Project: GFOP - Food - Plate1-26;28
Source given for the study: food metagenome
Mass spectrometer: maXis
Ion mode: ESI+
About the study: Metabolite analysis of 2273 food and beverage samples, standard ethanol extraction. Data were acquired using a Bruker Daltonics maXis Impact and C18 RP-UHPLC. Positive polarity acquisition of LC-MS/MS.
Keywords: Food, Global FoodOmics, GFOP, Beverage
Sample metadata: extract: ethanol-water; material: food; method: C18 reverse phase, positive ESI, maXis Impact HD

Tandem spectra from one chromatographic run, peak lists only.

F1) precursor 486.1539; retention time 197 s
	[109.028, 11]
	[111.043, 12]
	[131.050, 13]
	[137.059, 82]
	[147.043, 28]
	[151.039, 57]
	[161.059, 48]
	[162.065, 10]
	[163.075, 8]
	[173.060, 11]
	[179.070, 100]
	[185.061, 8]
	[251.104, 15]
	[277.087, 21]
	[279.101, 11]
	[290.101, 8]
	[297.113, 25]
	[309.111, 10]

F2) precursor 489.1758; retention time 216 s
	[86.097, 5]
	[131.047, 7]
	[137.059, 29]
	[139.077, 7]
	[145.064, 7]
	[147.044, 7]
	[161.061, 16]
	[162.064, 5]
	[173.059, 4]
	[175.032, 4]
	[219.046, 7]
	[236.073, 6]
	[277.085, 13]
	[297.109, 11]
	[333.078, 18]
	[335.095, 20]
	[336.098, 6]
	[487.213, 100]

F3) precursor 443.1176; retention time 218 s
	[109.026, 4]
	[127.039, 8]
	[133.066, 8]
	[159.029, 6]
	[161.060, 13]
	[163.038, 3]
	[167.033, 3]
	[177.058, 3]
	[193.084, 6]
	[193.118, 3]
	[203.052, 7]
	[227.049, 4]
	[245.062, 7]
	[289.052, 100]
	[290.055, 10]
	[397.182, 6]
	[441.170, 43]
	[441.248, 10]

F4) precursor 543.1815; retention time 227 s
	[120.081, 4]
	[136.077, 7]
	[169.096, 6]
	[171.075, 5]
	[185.163, 5]
	[219.100, 12]
	[220.102, 6]
	[299.117, 4]
	[309.078, 13]
	[381.119, 7]
	[382.130, 6]
	[541.216, 4]
	[543.181, 100]

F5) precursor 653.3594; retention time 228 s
	[110.071, 31]
	[197.103, 4]
	[223.153, 4]
	[225.099, 8]
	[251.148, 5]
	[292.147, 4]
	[310.151, 25]
	[311.151, 6]
	[320.134, 22]
	[321.141, 5]
	[338.146, 100]
	[339.148, 18]
	[423.237, 10]
	[451.231, 44]
	[452.232, 14]
	[550.296, 18]
	[551.298, 6]
	[653.361, 19]

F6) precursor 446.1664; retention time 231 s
	[99.052, 4]
	[116.015, 5]
	[120.077, 4]
	[130.048, 14]
	[145.060, 43]
	[153.069, 4]
	[155.081, 4]
	[159.026, 7]
	[162.021, 9]
	[171.075, 5]
	[189.038, 4]
	[199.065, 5]
	[231.047, 5]
	[287.055, 100]
	[288.059, 14]
	[401.184, 6]
	[405.108, 4]
	[419.203, 4]

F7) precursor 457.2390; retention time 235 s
	[86.097, 6]
	[110.068, 4]
	[120.083, 11]
	[127.038, 5]
	[129.102, 10]
	[195.067, 8]
	[203.059, 5]
	[219.017, 4]
	[277.176, 7]
	[279.188, 5]
	[287.035, 5]
	[289.053, 10]
	[455.226, 10]
	[457.239, 100]

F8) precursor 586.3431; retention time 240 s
	[127.038, 7]
	[137.058, 100]
	[159.027, 7]
	[161.059, 15]
	[175.075, 34]
	[183.150, 7]
	[187.074, 19]
	[199.074, 9]
	[247.074, 8]
	[251.105, 25]
	[263.106, 8]
	[279.100, 39]
	[291.099, 22]
	[292.107, 9]
	[311.126, 68]
	[312.127, 7]
	[323.128, 28]
	[324.126, 7]

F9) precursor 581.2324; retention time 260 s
	[129.103, 4]
	[145.056, 13]
	[159.039, 8]
	[161.055, 5]
	[187.105, 5]
	[384.149, 6]
	[541.191, 4]
	[558.009, 5]
	[579.214, 4]
	[581.233, 100]

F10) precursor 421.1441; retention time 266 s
	[85.028, 3]
	[133.099, 11]
	[135.113, 4]
	[185.039, 3]
	[203.051, 5]
	[227.053, 2]
	[245.060, 14]
	[271.038, 3]
	[288.982, 3]
	[289.050, 100]
	[290.053, 10]
	[291.053, 2]
	[421.141, 6]

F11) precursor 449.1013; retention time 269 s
	[121.066, 4]
	[145.052, 5]
	[167.030, 4]
	[185.040, 4]
	[201.005, 7]
	[201.050, 6]
	[219.011, 7]
	[227.054, 7]
	[271.038, 18]
	[363.103, 22]
	[387.103, 4]
	[405.112, 59]
	[406.115, 14]
	[449.100, 100]

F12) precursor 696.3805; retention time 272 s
	[86.095, 13]
	[114.053, 19]
	[129.101, 77]
	[200.139, 16]
	[228.096, 69]
	[240.133, 34]
	[252.110, 13]
	[313.186, 33]
	[314.189, 10]
	[317.215, 16]
	[341.182, 50]
	[342.179, 13]
	[365.193, 16]
	[493.258, 10]
	[591.321, 16]
	[658.859, 14]
	[659.370, 17]
	[696.381, 100]

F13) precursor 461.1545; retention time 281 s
	[121.027, 100]
	[122.029, 5]
	[203.082, 5]
	[231.077, 8]
	[248.083, 4]
	[263.104, 13]
	[264.101, 4]
	[276.073, 11]
	[277.082, 5]
	[291.098, 49]
	[292.104, 11]
	[293.075, 5]
	[308.106, 6]
	[323.124, 28]
	[324.085, 4]
	[324.128, 9]

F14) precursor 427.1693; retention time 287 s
	[202.058, 25]
	[203.065, 8]
	[245.063, 11]
	[289.050, 100]
	[290.053, 10]
	[381.184, 4]
	[425.175, 18]
	[427.171, 39]

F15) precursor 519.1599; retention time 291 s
	[137.060, 8]
	[202.058, 49]
	[203.060, 6]
	[519.158, 100]

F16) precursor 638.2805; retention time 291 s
	[86.096, 4]
	[121.028, 4]
	[146.062, 15]
	[159.070, 4]
	[166.085, 4]
	[174.057, 41]
	[175.062, 4]
	[185.127, 5]
	[187.071, 6]
	[279.170, 13]
	[289.083, 100]
	[290.084, 12]
	[291.078, 5]
	[332.123, 24]
	[333.123, 5]
	[360.120, 46]
	[361.124, 9]
	[473.204, 4]

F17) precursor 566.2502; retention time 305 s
	[314.208, 2]
	[342.204, 3]
	[370.199, 3]
	[388.210, 65]
	[389.212, 15]
	[390.217, 2]
	[422.197, 2]
	[491.216, 1]
	[509.223, 1]
	[548.233, 2]
	[566.248, 100]

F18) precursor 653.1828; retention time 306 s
	[86.096, 3]
	[121.028, 100]
	[122.030, 12]
	[131.049, 4]
	[133.063, 5]
	[137.053, 4]
	[161.057, 15]
	[162.065, 64]
	[163.039, 3]
	[163.069, 8]
	[177.056, 5]
	[178.058, 3]
	[217.048, 4]
	[291.065, 5]
	[295.094, 5]
	[309.080, 3]
	[323.088, 20]
	[324.089, 6]

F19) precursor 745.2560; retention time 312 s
	[121.027, 100]
	[122.033, 12]
	[130.048, 16]
	[137.060, 10]
	[147.078, 15]
	[161.058, 22]
	[179.069, 7]
	[199.074, 8]
	[227.017, 7]
	[291.100, 23]
	[323.127, 31]
	[337.108, 6]
	[375.212, 9]
	[395.150, 6]
	[429.131, 39]
	[430.130, 11]
	[431.139, 6]
	[461.163, 13]

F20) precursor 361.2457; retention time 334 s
	[148.073, 7]
	[160.074, 6]
	[161.081, 6]
	[162.090, 73]
	[163.095, 9]
	[189.078, 10]
	[206.103, 19]
	[207.111, 15]
	[240.228, 9]
	[284.196, 5]
	[343.227, 3]
	[361.247, 100]

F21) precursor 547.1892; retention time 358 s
	[103.054, 5]
	[131.047, 74]
	[132.051, 13]
	[133.063, 10]
	[137.058, 100]
	[138.064, 11]
	[147.043, 41]
	[151.072, 5]
	[161.059, 34]
	[162.065, 7]
	[163.073, 65]
	[164.081, 6]
	[179.068, 47]
	[180.072, 13]
	[185.056, 6]
	[195.100, 8]
	[207.101, 10]
	[247.092, 11]

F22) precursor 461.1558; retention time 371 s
	[121.027, 14]
	[137.058, 53]
	[138.060, 7]
	[161.059, 24]
	[199.074, 21]
	[203.084, 9]
	[231.079, 19]
	[232.083, 8]
	[259.075, 21]
	[260.079, 18]
	[263.103, 18]
	[276.074, 16]
	[277.079, 8]
	[291.100, 100]
	[292.104, 33]
	[308.100, 8]
	[323.126, 21]
	[324.132, 7]

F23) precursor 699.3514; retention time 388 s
	[280.265, 4]
	[537.306, 11]
	[538.309, 5]
	[641.266, 4]
	[699.352, 100]

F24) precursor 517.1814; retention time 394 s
	[95.085, 5]
	[109.100, 5]
	[137.058, 30]
	[138.062, 6]
	[161.057, 15]
	[177.054, 11]
	[184.072, 15]
	[199.073, 8]
	[231.079, 5]
	[259.071, 13]
	[260.081, 8]
	[263.102, 11]
	[276.076, 4]
	[277.080, 5]
	[291.100, 49]
	[292.104, 19]
	[323.123, 15]
	[337.272, 100]

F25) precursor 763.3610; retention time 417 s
	[123.039, 7]
	[209.081, 4]
	[219.099, 4]
	[235.058, 8]
	[257.150, 48]
	[258.153, 8]
	[275.158, 6]
	[291.121, 21]
	[292.124, 4]
	[307.115, 7]
	[313.102, 6]
	[329.098, 29]
	[330.101, 5]
	[357.201, 100]
	[358.205, 26]
	[359.210, 4]
	[429.149, 50]
	[430.150, 10]

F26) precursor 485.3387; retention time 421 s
	[191.084, 38]
	[202.076, 56]
	[203.084, 77]
	[205.099, 60]
	[215.085, 73]
	[216.090, 70]
	[217.099, 83]
	[229.098, 89]
	[231.115, 56]
	[233.094, 43]
	[241.099, 89]
	[242.105, 42]
	[243.114, 60]
	[245.094, 56]
	[255.114, 55]
	[257.094, 41]
	[259.108, 63]
	[485.338, 100]

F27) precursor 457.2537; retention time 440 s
	[105.068, 11]
	[117.067, 7]
	[119.084, 43]
	[123.040, 7]
	[129.069, 5]
	[131.085, 14]
	[135.116, 11]
	[145.100, 12]
	[157.100, 15]
	[159.115, 95]
	[160.116, 14]
	[199.108, 12]
	[217.156, 12]
	[218.163, 5]
	[257.150, 100]
	[258.153, 14]
	[357.198, 16]
	[358.199, 5]

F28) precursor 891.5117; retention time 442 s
	[123.041, 10]
	[159.113, 14]
	[177.125, 5]
	[199.109, 34]
	[199.150, 4]
	[217.155, 10]
	[257.149, 84]
	[258.150, 11]
	[337.271, 6]
	[355.178, 4]
	[357.201, 100]
	[358.203, 22]
	[359.217, 16]
	[360.220, 3]
	[457.253, 82]
	[458.253, 22]
	[459.266, 11]
	[485.262, 12]

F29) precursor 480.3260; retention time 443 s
	[81.070, 3]
	[95.084, 4]
	[98.984, 2]
	[109.101, 3]
	[121.100, 2]
	[127.014, 5]
	[137.132, 2]
	[148.996, 14]
	[155.010, 3]
	[159.115, 4]
	[183.040, 6]
	[263.235, 5]
	[337.272, 100]
	[338.275, 23]

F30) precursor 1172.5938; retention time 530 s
	[283.020, 4]
	[361.075, 7]
	[459.049, 51]
	[460.052, 5]
	[552.495, 6]
	[574.479, 3]
	[621.102, 100]
	[622.106, 16]
	[623.105, 5]
	[834.510, 2]
	[1010.538, 4]
	[1011.545, 2]
	[1172.590, 42]

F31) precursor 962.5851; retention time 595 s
	[681.343, 5]
	[682.348, 2]
	[683.359, 5]
	[684.362, 2]
	[799.526, 1]
	[962.586, 100]

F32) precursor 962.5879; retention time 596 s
	[681.346, 5]
	[682.344, 1]
	[683.358, 6]
	[684.363, 2]
	[799.534, 2]
	[962.587, 100]

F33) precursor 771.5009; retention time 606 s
	[148.997, 3]
	[184.073, 11]
	[195.003, 4]
	[335.261, 3]
	[337.275, 3]
	[489.234, 3]
	[493.274, 7]
	[494.289, 3]
	[519.290, 3]
	[521.306, 3]
	[599.506, 3]
	[627.542, 3]
	[629.538, 4]
	[645.559, 3]
	[769.471, 17]
	[771.496, 100]

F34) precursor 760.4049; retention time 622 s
	[184.073, 17]
	[575.503, 18]
	[576.507, 5]
	[592.490, 100]
	[593.492, 42]
	[594.492, 7]

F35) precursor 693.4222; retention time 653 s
	[80.948, 26]
	[190.901, 5]
	[335.265, 4]
	[573.477, 5]
	[575.507, 6]
	[595.468, 9]
	[596.472, 7]
	[635.464, 100]
	[636.466, 31]
	[637.464, 5]
	[691.468, 5]

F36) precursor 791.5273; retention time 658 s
	[190.905, 4]
	[511.279, 6]
	[535.276, 6]
	[536.286, 4]
	[537.288, 3]
	[575.500, 3]
	[615.500, 3]
	[789.549, 3]
	[791.524, 100]

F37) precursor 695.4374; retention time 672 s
	[80.948, 31]
	[82.944, 9]
	[573.481, 5]
	[575.502, 7]
	[595.464, 5]
	[597.483, 10]
	[637.476, 100]
	[638.483, 47]
	[639.480, 9]

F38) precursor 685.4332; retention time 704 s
	[216.924, 2]
	[685.435, 100]

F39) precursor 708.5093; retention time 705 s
	[439.204, 8]
	[440.210, 3]
	[495.266, 59]
	[496.270, 20]
	[497.272, 4]
	[551.327, 84]
	[552.330, 31]
	[553.332, 7]
	[607.389, 100]
	[608.394, 45]
	[609.396, 9]
	[663.453, 92]
	[664.456, 43]
	[665.458, 9]
	[666.460, 2]

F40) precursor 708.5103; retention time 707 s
	[439.200, 10]
	[440.208, 2]
	[495.195, 2]
	[495.265, 64]
	[496.268, 21]
	[497.271, 4]
	[551.327, 95]
	[552.329, 30]
	[553.336, 5]
	[607.390, 100]
	[608.393, 48]
	[609.397, 9]
	[663.453, 91]
	[664.456, 48]
	[665.460, 11]
	[708.509, 4]

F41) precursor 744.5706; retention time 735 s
	[148.996, 9]
	[301.214, 4]
	[467.251, 4]
	[600.510, 2]
	[619.466, 2]
	[621.477, 4]
	[676.583, 100]
	[677.585, 48]
	[678.591, 11]
	[679.590, 2]
	[698.561, 3]
	[741.453, 3]

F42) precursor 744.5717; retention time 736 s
	[148.997, 7]
	[465.231, 2]
	[467.250, 3]
	[676.584, 100]
	[677.588, 46]
	[678.588, 13]
	[679.594, 3]

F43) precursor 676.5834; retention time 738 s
	[673.425, 6]
	[676.584, 100]

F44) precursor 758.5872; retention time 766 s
	[690.600, 100]
	[691.604, 47]
	[692.608, 12]
	[712.574, 3]
	[713.582, 2]
	[756.476, 2]
